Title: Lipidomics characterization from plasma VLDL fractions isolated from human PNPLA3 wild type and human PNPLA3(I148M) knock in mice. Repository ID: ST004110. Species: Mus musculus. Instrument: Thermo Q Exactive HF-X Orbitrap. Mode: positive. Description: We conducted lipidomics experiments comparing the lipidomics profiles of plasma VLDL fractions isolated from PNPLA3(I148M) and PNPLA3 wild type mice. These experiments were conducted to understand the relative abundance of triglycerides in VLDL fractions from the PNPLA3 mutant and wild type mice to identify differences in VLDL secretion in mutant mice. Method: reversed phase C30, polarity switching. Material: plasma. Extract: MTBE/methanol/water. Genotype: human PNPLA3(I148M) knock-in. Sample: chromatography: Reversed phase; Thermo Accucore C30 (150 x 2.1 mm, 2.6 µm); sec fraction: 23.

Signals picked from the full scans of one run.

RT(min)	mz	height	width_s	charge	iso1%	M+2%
0.08	701.6194	3.8e5	4	1	46	-
0.08	443.3345	3.4e5	4	-	-	-
0.08	261.1306	2.7e5	4	-	-	-
0.08	371.2769	2.6e5	4	-	-	-
0.08	415.3033	2.4e5	4	-	-	-
0.08	487.3608	2.4e5	4	-	-	-
0.08	298.2740	2.3e5	4	-	-	-
0.08	336.3258	2.1e5	4	-	-	-
0.08	399.3081	1.9e5	4	-	-	-
0.08	205.1449	1.8e5	4	-	-	-
0.08	305.1571	1.8e5	4	-	-	-
0.08	429.3189	1.7e5	3	-	-	-
0.08	400.3216	1.6e5	4	-	-	-
0.08	531.3872	1.3e5	5	-	-	-
0.08	374.3031	1.2e5	4	-	-	-
0.85	355.9342	3.5e5	40	-	-	-
0.98	241.2030	1.7e5	11	-	-	-
0.99	313.9960	3.4e5	5	-	-	-
0.99	272.9695	2.3e5	5	-	-	-
0.99	457.3499	1.6e5	8	-	-	-
0.99	206.8939	1.6e5	5	-	-	-
1.01	283.1750	5.3e5	11	1	13	-
1.01	432.2803	5.3e5	7	1	16	-
1.01	226.9514	5.3e5	8	-	-	-
1.01	349.1831	5.1e5	5	-	-	-
1.01	371.2767	3.5e5	11	-	-	-
1.01	275.1099	3.2e5	6	-	-	-
1.01	476.3067	3.1e5	7	1	19	-
1.01	245.0995	3.1e5	7	-	-	-
1.01	327.2013	3.0e5	7	-	-	-
1.01	208.1543	3.0e5	9	-	-	-
1.01	443.3341	3.0e5	10	1	30	-
1.01	399.3080	2.9e5	7	-	-	-
1.01	319.1362	2.7e5	5	-	-	-
1.01	393.2095	2.4e5	5	-	-	-
1.01	231.0839	2.3e5	7	-	-	-
1.01	341.2660	2.2e5	14	-	-	-
1.01	363.1627	2.2e5	5	-	-	-
1.01	429.3186	2.0e5	5	-	-	-
1.01	244.1333	2.0e5	7	-	-	-
1.01	218.9197	2.0e5	5	-	-	-
1.01	358.2069	1.8e5	16	-	-	-
1.01	487.3605	1.7e5	7	-	-	-
1.01	402.2334	1.7e5	6	-	-	-
1.01	430.6965	1.7e5	5	-	-	-
1.01	432.6937	1.6e5	5	-	-	-
1.01	437.2357	1.6e5	5	-	-	-
1.01	415.3029	1.6e5	12	-	-	-
1.01	385.2922	1.5e5	9	-	-	-
1.01	314.7791	1.5e5	5	-	-	-
1.01	289.1256	1.4e5	7	-	-	-
1.01	446.2595	1.4e5	7	-	-	-
1.01	371.2274	1.3e5	6	-	-	-
1.01	413.3236	1.3e5	7	-	-	-
1.01	291.1413	1.2e5	7	-	-	-
1.01	256.8205	1.2e5	5	-	-	-
1.01	520.3329	1.2e5	7	-	-	-
1.01	407.1887	1.2e5	5	-	-	-
1.01	369.2974	1.2e5	18	-	-	-
1.01	314.1808	1.2e5	18	-	-	-
1.01	490.6519	1.1e5	5	-	-	-
1.02	355.2815	3.4e5	14	1	27	-
1.04	457.2771	1.5e5	23	-	-	-
1.04	215.0792	1.5e5	11	-	-	-
1.04	335.9780	1.1e5	5	-	-	-
1.05	255.1062	4.4e5	14	-	-	-
1.05	201.0733	4.1e5	7	-	-	-
1.05	215.0889	2.7e5	11	-	-	-
1.05	259.1152	2.2e5	8	-	-	-
1.05	296.1704	2.0e5	10	-	-	-
1.07	213.1095	4.6e5	13	-	-	-
1.07	231.1199	4.2e5	12	-	-	-
1.07	201.1097	3.5e5	8	-	-	-
1.07	275.1462	3.5e5	8	-	-	-
1.07	257.0994	2.2e5	8	-	-	-
1.07	240.1805	1.9e5	18	-	-	-
1.07	245.1355	1.7e5	14	-	-	-
1.08	209.1008	2.9e5	13	-	-	-
1.08	229.1046	2.2e5	11	-	-	-
1.08	271.1151	1.9e5	11	-	-	-
1.08	340.2592	1.4e5	11	-	-	-
1.08	209.2012	1.2e5	11	-	-	-
1.10	243.1202	5.8e5	9	-	-	-
1.10	241.1046	1.3e5	8	-	-	-
1.11	259.1514	1.8e5	11	-	-	-
1.11	224.1495	1.3e5	12	-	-	-
1.11	238.1651	1.3e5	14	-	-	-
1.13	285.1307	4.3e5	13	-	-	-
1.13	251.1252	2.2e5	15	-	-	-
1.13	210.1699	1.7e5	14	-	-	-
1.13	255.1201	1.6e5	11	-	-	-
1.13	250.1654	1.5e5	11	-	-	-
1.13	267.1200	1.5e5	15	-	-	-
1.13	258.1698	1.5e5	13	-	-	-
1.13	287.1464	1.3e5	13	-	-	-
1.13	216.1593	1.2e5	16	-	-	-
1.14	230.1751	2.7e5	13	-	-	-
1.14	259.0940	2.6e5	18	-	-	-
1.14	265.1410	2.3e5	12	-	-	-
1.14	266.1726	2.3e5	10	-	-	-
1.14	283.1517	2.0e5	12	-	-	-
1.14	287.1826	1.9e5	11	-	-	-
1.14	329.1932	1.8e5	15	-	-	-
1.14	222.1467	1.7e5	10	-	-	-
1.14	235.1302	1.6e5	11	-	-	-
1.14	297.1673	1.5e5	14	-	-	-
1.14	297.1308	1.4e5	10	-	-	-
1.14	323.1463	1.4e5	14	-	-	-
1.14	212.1644	1.2e5	14	-	-	-
1.16	269.1358	4.7e5	10	-	-	-
1.16	227.1753	2.5e5	17	-	-	-
1.16	313.1619	1.9e5	14	-	-	-
1.16	340.1364	1.9e5	8	-	-	-
1.16	309.2270	1.7e5	13	-	-	-
1.16	307.1513	1.2e5	16	-	-	-
1.16	292.1756	1.1e5	11	-	-	-
1.17	203.0914	3.8e5	10	-	-	-
1.17	325.1620	1.7e5	14	-	-	-
1.17	327.1779	1.4e5	17	-	-	-
1.17	246.1851	1.3e5	13	-	-	-
1.17	294.1912	1.3e5	11	-	-	-
1.17	234.1852	1.2e5	13	-	-	-
1.17	238.2012	1.2e5	11	-	-	-
1.17	326.2534	1.1e5	11	-	-	-
1.19	244.1907	4.6e5	12	-	-	-
1.19	315.0837	3.8e5	10	-	-	-
1.19	310.2222	3.5e5	11	-	-	-
1.19	309.1670	2.7e5	13	-	-	-
1.19	331.2084	2.4e5	10	-	-	-
1.19	225.1485	2.4e5	12	-	-	-
1.19	243.1564	2.2e5	12	-	-	-
1.19	318.1909	2.1e5	10	-	-	-
1.19	266.1962	2.0e5	11	-	-	-
1.19	236.1626	2.0e5	10	-	-	-
1.19	260.2010	2.0e5	13	-	-	-
1.19	280.1762	1.8e5	14	-	-	-
1.19	311.1463	1.7e5	10	-	-	-
1.19	329.1569	1.7e5	13	-	-	-
1.19	301.1622	1.6e5	13	-	-	-
1.19	260.1492	1.5e5	13	-	-	-
1.19	268.2117	1.4e5	11	-	-	-
1.19	308.2066	1.4e5	12	-	-	-
1.19	324.2377	1.3e5	10	-	-	-
1.19	260.1855	1.3e5	18	-	-	-
1.20	247.1539	4.4e5	11	-	-	-
1.20	216.1958	3.9e5	11	-	-	-
1.20	365.1920	3.8e5	10	-	-	-
1.20	232.1543	3.3e5	11	-	-	-
1.20	252.2168	3.3e5	9	-	-	-
1.20	293.1957	3.2e5	11	-	-	-
1.20	214.1801	3.1e5	10	-	-	-
1.20	267.1569	2.3e5	14	-	-	-
1.20	321.1659	2.0e5	9	-	-	-
1.20	251.1640	1.7e5	12	-	-	-
1.20	256.1542	1.6e5	12	-	-	-
1.20	223.1692	1.4e5	12	-	-	-
1.20	273.2535	1.4e5	10	-	-	-
1.20	265.2011	1.4e5	11	-	-	-
1.20	284.1855	1.4e5	14	-	-	-
1.20	302.1959	1.3e5	16	-	-	-
1.20	353.1935	1.2e5	12	-	-	-
1.20	368.2642	1.2e5	12	-	-	-
1.22	264.1805	4.1e5	10	-	-	-
1.22	280.2119	2.7e5	14	-	-	-
1.22	281.1732	2.4e5	11	-	-	-
1.22	257.1722	2.0e5	14	-	-	-
1.22	311.1833	1.8e5	21	-	-	-
1.22	293.1721	1.6e5	13	-	-	-
1.22	350.1809	1.5e5	10	-	-	-
1.22	336.2016	1.4e5	11	-	-	-
1.22	337.1975	1.4e5	11	-	-	-
1.22	272.2219	1.4e5	12	-	-	-
1.22	296.2430	1.3e5	9	-	-	-
1.22	239.1638	1.2e5	11	-	-	-
1.22	211.1691	1.2e5	13	-	-	-
1.23	239.1277	5.2e5	13	-	-	-
1.23	285.1671	2.3e5	16	-	-	-
1.23	309.1306	1.8e5	13	-	-	-
1.23	304.1752	1.8e5	8	-	-	-
1.23	279.1573	1.6e5	17	-	-	-
1.23	258.2063	1.4e5	14	-	-	-
1.23	221.1749	1.3e5	10	-	-	-
1.23	307.1883	1.1e5	15	-	-	-
1.25	293.1086	2.1e5	8	-	-	-
1.25	278.1537	2.1e5	11	-	-	-
1.25	235.1904	1.6e5	10	-	-	-
1.25	227.1641	1.4e5	12	-	-	-
1.25	237.1848	1.3e5	23	-	-	-
1.26	359.9540	2.5e5	9	-	-	-
1.26	244.2269	1.4e5	16	-	-	-
1.26	211.1097	1.3e5	5	-	-	-
1.26	253.1787	1.1e5	14	-	-	-
1.28	357.9560	4.9e5	9	-	-	-
1.28	310.2352	1.4e5	10	-	-	-
1.28	312.1799	1.3e5	15	-	-	-
1.32	393.2859	2.3e5	10	-	-	-
1.32	376.2591	1.5e5	8	-	-	-
1.34	230.1904	4.3e5	7	1	20	-
1.34	338.2534	3.8e5	10	-	-	-
1.34	277.1428	3.2e5	13	-	-	-
1.34	295.1533	3.0e5	10	-	-	-
1.34	340.2114	2.0e5	11	-	-	-
1.35	255.1564	4.8e5	18	-	-	-
1.35	294.2275	3.7e5	10	-	-	-
1.35	343.2091	1.7e5	11	-	-	-
1.35	277.2011	1.6e5	8	-	-	-
1.38	271.1878	4.3e5	7	-	-	-
1.40	266.2325	3.8e5	7	-	-	-
1.40	327.0077	1.7e5	9	-	-	-
1.41	209.1536	2.0e5	10	-	-	-
1.43	285.2898	1.8e5	9	-	-	-
1.44	353.0784	1.7e5	9	-	-	-
1.46	240.2321	3.8e5	8	1	17	-
1.46	260.2010	1.2e5	6	-	-	-
1.47	263.2005	1.7e5	9	-	-	-
1.49	242.2842	4.0e5	9	1	20	-
1.49	298.2375	1.6e5	8	-	-	-
1.52	250.1591	5.1e5	6	-	-	-
1.52	307.2480	1.3e5	10	-	-	-
1.54	214.2529	1.3e5	11	-	-	-
1.55	209.1900	1.2e5	8	-	-	-
1.59	337.2346	1.8e5	10	-	-	-
1.61	271.1693	2.0e5	20	-	-	-
1.62	289.2372	3.3e5	8	-	-	-
1.62	258.2216	1.9e5	6	-	-	-
1.62	268.1907	1.7e5	8	-	-	-
1.62	307.2265	1.4e5	10	-	-	-
1.65	329.2085	1.3e5	13	-	-	-
1.70	289.2161	1.2e5	12	-	-	-
1.70	287.2003	1.2e5	27	-	-	-
1.76	431.2177	3.6e5	10	1	25	-
1.76	359.3630	1.3e5	11	-	-	-
1.77	387.1911	1.3e5	10	-	-	-
1.79	381.1098	3.1e5	10	1	23	-
1.79	416.2062	1.2e5	10	-	-	-
1.80	417.4051	2.0e5	12	-	-	-
1.80	273.2212	1.3e5	11	-	-	-
1.85	232.1122	3.8e5	8	1	21	-
1.86	312.2297	3.7e5	9	1	23	-
1.86	309.2422	2.7e5	11	1	22	-
1.86	310.1796	2.1e5	10	-	-	-
1.86	311.2092	1.7e5	9	-	-	-
1.86	313.1432	1.4e5	9	-	-	-
1.86	331.2250	1.4e5	13	-	-	-
1.88	326.2688	2.6e5	11	1	25	-
1.88	355.2354	2.1e5	9	-	-	-
1.88	211.1098	1.9e5	9	-	-	-
1.88	354.3002	1.6e5	11	-	-	-
1.88	316.3210	1.4e5	23	-	-	-
1.88	289.1537	1.2e5	8	-	-	-
1.97	399.2507	4.9e5	10	1	22	-
1.97	288.2532	4.5e5	17	1	21	-
1.97	378.3211	4.2e5	10	1	23	-
1.97	302.3053	2.4e5	69	1	22	-
1.97	443.4208	1.4e5	14	-	-	-
1.97	383.2042	1.2e5	10	-	-	-
1.98	371.3266	3.9e5	8	1	24	-
1.98	342.1676	1.8e5	9	-	-	-
1.98	268.2635	1.8e5	10	-	-	-
2.00	265.1434	1.5e5	11	-	-	-
2.01	209.0810	1.6e5	9	-	-	-
2.01	205.0861	1.5e5	10	-	-	-
2.03	324.2168	4.2e5	9	1	20	-
2.03	300.2897	1.6e5	11	-	-	-
2.03	664.4638	1.1e5	13	-	-	-
2.04	475.4472	4.7e5	8	1	30	-
2.04	620.4376	1.8e5	12	1	34	-
2.06	576.4112	2.2e5	10	1	34	-
2.06	228.2686	1.5e5	13	-	-	-
2.07	532.3848	2.1e5	12	1	35	-
2.09	488.3583	1.6e5	11	1	38	-
2.10	290.0745	1.3e5	204	-	-	-
2.10	572.4372	1.2e5	13	-	-	-
2.12	273.1848	1.3e5	11	-	-	-
2.15	528.4111	1.6e5	12	1	28	-
2.15	444.3318	1.5e5	11	-	-	-
2.16	484.3846	1.9e5	12	-	-	-
2.16	400.3059	1.2e5	14	-	-	-
2.18	440.3585	2.1e5	13	1	27	-
2.21	396.3323	1.4e5	13	-	-	-
2.22	501.4628	3.7e5	14	1	35	-
2.27	269.2088	1.8e5	11	-	-	-
2.27	343.3682	1.5e5	11	-	-	-
2.33	425.2146	4.5e5	12	1	24	-
2.33	544.3403	1.5e5	17	-	-	-
2.34	403.2328	4.9e5	12	1	23	-
2.44	369.3838	1.5e5	19	1	25	-
2.44	572.3353	1.1e5	8	-	-	-
2.48	445.4365	3.4e5	18	1	32	-
2.48	329.2106	1.8e5	9	1	27	-
2.51	520.3400	2.7e5	20	1	31	-
2.54	429.4051	1.5e5	9	-	-	-
2.56	326.3780	2.9e5	14	1	28	-
2.56	482.3244	1.5e5	10	-	-	-
2.56	311.2189	1.5e5	10	-	-	-
2.57	306.2637	1.7e5	9	-	-	-
2.57	289.2373	1.4e5	11	-	-	-
2.60	502.3741	1.5e5	12	1	33	-
2.65	458.3477	2.0e5	13	1	35	-
2.68	414.3213	1.8e5	11	-	-	-
2.68	338.3051	1.1e5	9	-	-	-
2.70	293.2473	5.4e5	10	1	22	-
2.71	315.2294	3.4e5	10	1	24	-
2.71	275.2369	2.3e5	10	-	-	-
2.71	266.2842	1.8e5	13	-	-	-
2.73	310.2739	1.4e5	10	-	-	-
2.77	201.0083	1.1e5	28	-	-	-
2.79	228.2323	3.0e5	10	1	18	-
2.84	284.3310	2.9e5	10	1	23	-
2.92	503.4784	3.2e5	11	1	35	-
2.93	399.3576	1.8e5	9	-	-	-
2.95	402.3579	4.8e5	11	1	23	-
2.96	286.3103	3.3e5	8	1	18	-
2.96	357.3464	3.0e5	11	1	23	-
3.04	619.4443	1.7e5	16	1	39	-
3.13	415.4257	5.5e5	11	1	28	-
3.14	242.2841	2.2e5	8	-	-	-
3.14	311.2554	1.9e5	38	-	-	-
3.19	312.3257	2.8e5	8	1	23	-
3.19	485.4677	1.5e5	9	-	-	-
3.23	380.9469	1.1e5	157	-	-	-
3.33	360.3622	5.3e5	12	1	29	-
3.33	469.3134	3.2e5	11	1	29	-
3.33	720.5259	1.4e5	8	1	34	-
3.35	652.4178	1.5e5	9	-	-	-
3.36	551.3811	5.0e5	9	1	28	-
3.36	286.3101	2.4e5	15	-	-	-
3.38	268.2997	4.7e5	8	1	22	-
3.39	355.9342	5.7e5	229	-	-	-
3.39	522.3558	3.2e5	12	1	33	-
3.39	676.4998	3.0e5	8	1	41	-
3.39	242.2477	1.7e5	8	-	-	-
3.41	632.4735	5.4e5	9	1	37	-
3.46	297.2399	2.3e5	11	-	-	-
3.50	486.3460	1.2e5	8	-	-	-
3.52	416.4291	1.3e5	13	-	-	-
3.56	415.4258	5.7e5	13	-	-	-
3.56	425.2873	3.0e5	16	1	28	-
3.56	420.3320	2.9e5	15	1	25	-
3.59	684.4451	4.5e5	12	1	40	11
3.61	483.3679	1.2e5	6	-	-	-
3.64	439.3416	3.3e5	8	1	35	-
3.64	461.3239	1.6e5	10	1	29	-
3.65	352.2845	1.4e5	9	-	-	-
3.67	637.3057	2.6e5	13	1	35	-
3.68	417.2976	4.9e5	7	1	26	-
3.68	395.3156	1.5e5	8	-	-	-
3.70	440.3721	1.5e5	8	-	-	-
3.70	339.2523	1.2e5	10	-	-	-
3.86	637.4274	4.3e5	21	-	-	-
4.16	300.2896	1.7e5	10	-	-	-
4.23	407.2555	1.4e5	10	-	-	-
4.23	299.2581	1.3e5	15	-	-	-
4.23	447.2485	1.3e5	12	-	-	-
4.23	425.2666	1.2e5	10	-	-	-
4.35	554.1764	3.1e5	19	1	47	32
4.36	371.1012	2.2e5	20	1	31	-
4.44	314.3416	2.8e5	7	1	26	-
4.47	368.4250	1.6e5	42	-	-	-
4.50	430.3893	4.6e5	11	-	-	-
4.51	524.3713	1.2e5	13	-	-	-
4.62	385.3787	1.1e5	11	-	-	-
4.74	650.4395	4.1e5	21	1	37	-
4.74	270.3155	1.7e5	8	-	-	-
4.90	242.0348	3.7e5	4	-	-	-
4.90	228.0075	2.5e5	4	-	-	-
4.91	497.4243	2.5e5	191	-	-	-
5.00	325.2711	3.6e5	10	1	17	-
5.36	383.4440	4.3e5	86	-	-	-
5.61	430.3641	2.6e5	33	1	24	-
5.63	431.3842	3.0e5	37	1	29	-
5.63	208.1696	1.3e5	16	-	-	-
5.88	554.4631	1.7e5	9	-	-	-
5.96	564.4474	1.3e5	7	-	-	-
5.97	256.0868	1.4e5	6	-	-	-
6.01	510.4368	1.6e5	11	1	32	-
6.04	520.4213	1.6e5	8	-	-	-
6.10	339.2868	5.0e5	9	1	21	-
6.10	628.1950	3.9e5	16	1	60	50
6.10	317.3049	1.3e5	9	-	-	-
6.12	476.3947	1.6e5	7	-	-	-
6.12	466.4106	1.6e5	11	-	-	-
6.19	422.3840	1.6e5	12	-	-	-
6.33	378.3579	1.1e5	122	-	-	-
6.36	328.3210	1.8e5	9	-	-	-
6.52	223.0699	3.9e5	7	-	-	-
6.52	225.0654	1.4e5	8	-	-	-
6.52	281.1221	1.2e5	44	-	-	-
6.55	407.3340	1.3e5	109	-	-	-
6.55	517.2566	1.2e5	32	-	-	-
6.58	298.3104	1.2e5	11	-	-	-
6.64	717.6123	1.8e5	85	-	-	-
6.64	266.1728	1.5e5	156	-	-	-
6.65	747.5662	2.0e5	64	-	-	-
6.67	644.4948	4.6e5	265	-	-	-
6.67	678.4709	2.6e5	14	1	41	-
6.68	600.4685	5.8e5	306	-	-	-
6.68	406.3291	4.2e5	111	-	-	-
6.68	395.3560	2.7e5	195	-	-	-
6.68	791.5926	1.3e5	49	-	-	-
